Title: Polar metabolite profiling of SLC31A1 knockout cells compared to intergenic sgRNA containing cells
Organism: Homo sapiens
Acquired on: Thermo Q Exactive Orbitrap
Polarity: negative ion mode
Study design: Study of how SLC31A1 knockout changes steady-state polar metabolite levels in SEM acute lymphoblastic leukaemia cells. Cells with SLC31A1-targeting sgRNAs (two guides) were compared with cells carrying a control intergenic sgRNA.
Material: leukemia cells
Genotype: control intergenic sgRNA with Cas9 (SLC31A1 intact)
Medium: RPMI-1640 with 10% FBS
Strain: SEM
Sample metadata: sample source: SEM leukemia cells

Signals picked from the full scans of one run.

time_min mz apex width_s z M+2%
11.94 388.949 5.9e5 15 1 -
11.94 200.953 5.5e5 10 - -
11.94 144.945 4.7e5 14 - -
11.94 310.971 4.7e5 12 - -
11.94 301.056 4.5e5 17 - -
11.94 200.965 3.8e5 20 - -
11.94 136.936 3.5e5 8 - -
11.94 113.024 3.1e5 14 - -
11.94 308.072 2.4e5 8 - -
11.94 292.924 2.3e5 8 - -
11.94 180.023 2.0e5 14 - -
11.94 215.000 1.7e5 6 - -
11.96 202.941 5.0e5 14 - -
11.96 131.998 4.5e5 14 - -
11.96 110.970 4.5e5 21 - -
11.96 227.931 3.7e5 15 - -
11.96 306.926 3.3e5 13 - -
11.96 158.009 3.2e5 15 - -
11.96 191.037 2.4e5 15 - -
11.98 89.011 1.2e6 13 - -
11.98 155.947 4.4e5 14 - -
11.98 156.944 3.3e5 13 - -
11.98 378.891 2.5e5 17 - -
11.98 216.980 2.4e5 15 - -
11.98 88.996 2.3e5 12 - -
11.98 260.009 2.3e5 17 - -
11.98 88.997 2.3e5 8 - -
11.98 88.982 1.8e5 17 - -
11.98 216.930 1.7e5 13 - -
12.00 617.155 4.8e5 14 - -
12.00 88.980 2.3e5 13 - -
12.00 301.913 1.9e5 10 - -
12.02 88.994 2.6e5 13 - -
12.02 494.079 1.8e5 25 - -
12.04 88.991 1.3e6 14 - -
12.04 88.992 5.5e5 15 - -
12.04 88.966 5.1e5 19 - -
12.04 594.926 3.9e5 10 - -
12.04 278.015 1.9e5 20 - -
12.05 242.031 4.6e5 14 - -
12.05 197.977 4.2e5 9 - -
12.05 334.022 3.1e5 10 - -
12.05 236.041 2.9e5 13 - -
12.05 164.056 2.6e5 15 - -
12.07 115.004 1.5e6 13 - -
12.07 363.057 4.8e5 140 - -
12.07 89.011 3.4e5 3 - -
12.07 504.928 3.1e5 14 - -
12.07 282.957 1.7e5 16 - -
12.07 232.924 1.7e5 17 - -
12.09 209.976 3.4e5 17 - -
12.09 565.086 2.3e5 17 - -
12.09 402.995 2.2e5 15 - -
12.09 289.949 1.8e5 34 - -
12.11 363.093 3.3e5 13 - -
12.11 251.962 1.8e5 15 - -
12.11 310.988 1.7e5 7 - -
12.13 276.036 1.9e6 13 1 -
12.13 288.949 1.2e6 37 - -
12.13 210.972 1.2e6 17 - -
12.13 270.939 5.8e5 15 - -
12.13 287.953 3.2e5 36 - -
12.13 153.990 2.4e5 9 - -
12.13 241.994 2.3e5 13 - -
12.13 348.917 1.8e5 19 - -
12.15 251.041 6.6e5 14 - -
12.15 140.983 6.2e5 7 - -
12.15 366.927 3.1e5 13 - -
12.15 292.067 2.4e5 13 - -
12.15 185.009 2.0e5 28 - -
12.17 313.004 1.7e6 57 1 -
12.17 305.051 1.2e6 21 1 -
12.17 227.020 4.6e5 55 - -
12.17 235.010 3.1e5 14 - -
12.17 425.094 2.6e5 15 - -
12.17 320.062 2.6e5 12 - -
12.17 442.017 2.2e5 15 - -
12.17 264.036 1.7e5 17 - -
12.19 231.015 5.8e5 23 - -
12.19 288.036 2.8e5 49 - -
12.19 186.005 2.0e5 39 - -
12.21 380.083 9.7e5 12 - -
12.21 197.977 5.1e5 16 - -
12.21 170.994 3.9e5 12 - -
12.21 231.051 3.2e5 13 - -
12.21 246.062 3.2e5 16 - -
12.21 336.094 3.2e5 12 - -
12.21 193.035 3.0e5 21 - -
12.21 423.022 2.6e5 29 - -
12.21 124.004 2.1e5 37 - -
12.21 447.078 2.0e5 28 - -
12.21 170.010 2.0e5 45 - -
12.23 318.047 2.0e6 13 1 -
12.23 351.038 1.2e6 12 1 -
12.23 96.960 9.2e5 10 - -
12.23 99.009 9.0e5 12 - -
12.23 214.036 7.1e5 9 - -
12.23 287.004 5.2e5 13 - -
12.23 282.993 5.0e5 35 - -
12.23 262.057 2.1e5 13 - -
12.23 304.982 2.0e5 7 - -
12.23 439.053 1.9e5 19 - -
12.23 407.064 1.7e5 30 - -
12.25 274.057 9.0e5 12 - -
12.25 367.052 5.2e5 19 - -
12.25 243.051 3.6e5 15 - -
12.25 379.069 1.9e5 12 - -
12.27 215.020 1.1e6 13 - -
12.27 131.035 7.3e5 12 - -
12.27 287.041 4.2e5 95 - -
12.27 338.989 4.0e5 17 - -
12.27 212.020 3.5e5 22 - -
12.27 139.004 2.9e5 16 - -
12.27 350.042 2.9e5 13 - -
12.27 196.025 2.4e5 21 - -
12.29 174.041 7.3e5 14 - -
12.29 85.029 5.4e5 20 - -
12.29 160.062 2.6e5 14 - -
12.29 164.983 2.1e5 16 - -
12.29 124.988 1.7e5 37 - -
12.31 203.020 2.4e6 13 1 -
12.31 173.009 1.8e6 13 1 -
12.31 335.062 3.8e5 26 - -
12.31 189.040 1.8e5 14 - -
12.31 246.025 1.8e5 12 - -
12.33 272.041 1.3e6 13 1 -
12.33 234.025 4.6e5 14 - -
12.33 270.010 3.1e5 9 - -
12.34 111.009 1.9e6 15 1 -
12.34 198.004 7.5e5 19 - -
12.34 197.977 6.6e5 15 - -
12.34 294.993 4.3e5 13 - -
12.34 247.046 4.1e5 24 - -
12.34 419.064 3.4e5 20 - -
12.34 313.019 3.4e5 21 - -
12.34 278.052 3.2e5 15 - -
12.34 184.025 3.2e5 48 - -
12.34 362.993 2.9e5 163 - -
12.34 400.949 2.2e5 15 - -
12.34 437.038 1.8e5 22 - -
12.36 481.977 1.4e6 13 - -
12.36 187.025 4.1e5 21 - -
12.36 259.009 2.1e5 20 - -
12.36 449.074 1.8e5 33 - -
12.38 311.004 1.1e6 17 - -
12.38 153.990 4.2e5 22 - -
12.38 353.073 4.0e5 23 - -
12.40 372.971 2.5e5 16 - -
12.40 251.469 2.4e5 10 - -
12.40 96.970 1.8e5 85 - -
12.42 244.046 2.2e6 13 1 -
12.42 235.046 1.4e6 12 1 -
12.42 175.025 8.4e5 23 - -
12.42 507.079 6.9e5 17 - -
12.42 263.041 6.9e5 19 - -
12.42 312.008 5.9e5 42 - -
12.42 366.068 5.0e5 12 - -
12.42 157.014 3.7e5 17 - -
12.42 226.036 2.7e5 13 - -
12.42 351.057 2.6e5 55 - -
12.42 228.015 2.3e5 14 - -
12.42 115.076 1.7e5 100 - -
12.44 271.046 2.3e5 55 - -
12.44 183.030 2.2e5 57 - -
12.44 393.048 1.9e5 21 - -
12.46 101.024 7.3e5 13 - -
12.46 197.910 3.9e5 10 - -
12.46 396.971 2.8e5 29 - -
12.46 435.058 2.0e5 17 - -
12.46 329.063 1.8e5 12 - -
12.46 348.057 1.8e5 24 - -
12.46 379.033 1.8e5 35 - -
12.48 205.035 2.1e6 16 1 -
12.48 310.989 6.3e5 12 - -
12.48 388.966 3.6e5 9 - -
12.48 604.070 2.1e5 9 - -
12.48 363.093 1.9e5 8 - -
12.48 506.083 1.8e5 16 - -
12.48 309.992 1.8e5 10 - -
12.50 392.064 2.0e5 10 - -
12.50 245.971 1.8e5 33 - -
12.52 277.020 6.5e5 21 - -
12.52 302.052 3.2e5 21 - -
12.52 110.025 3.0e5 31 - -
12.52 423.078 2.8e5 35 - -
12.54 323.062 4.5e5 16 - -
12.54 381.048 3.1e5 15 - -
12.54 210.005 3.0e5 12 - -
12.54 198.954 2.5e5 44 - -
12.56 245.030 1.4e6 16 1 -
12.56 390.981 6.7e5 49 - -
12.56 375.057 6.6e5 28 - -
12.56 453.088 6.3e5 16 - -
12.56 393.068 4.8e5 28 - -
12.56 155.035 4.1e5 16 - -
12.58 289.056 2.3e5 26 - -
12.58 226.018 2.1e5 50 - -
12.58 378.068 2.1e5 23 - -
12.58 389.985 2.0e5 24 - -
12.60 197.009 1.1e6 16 1 -
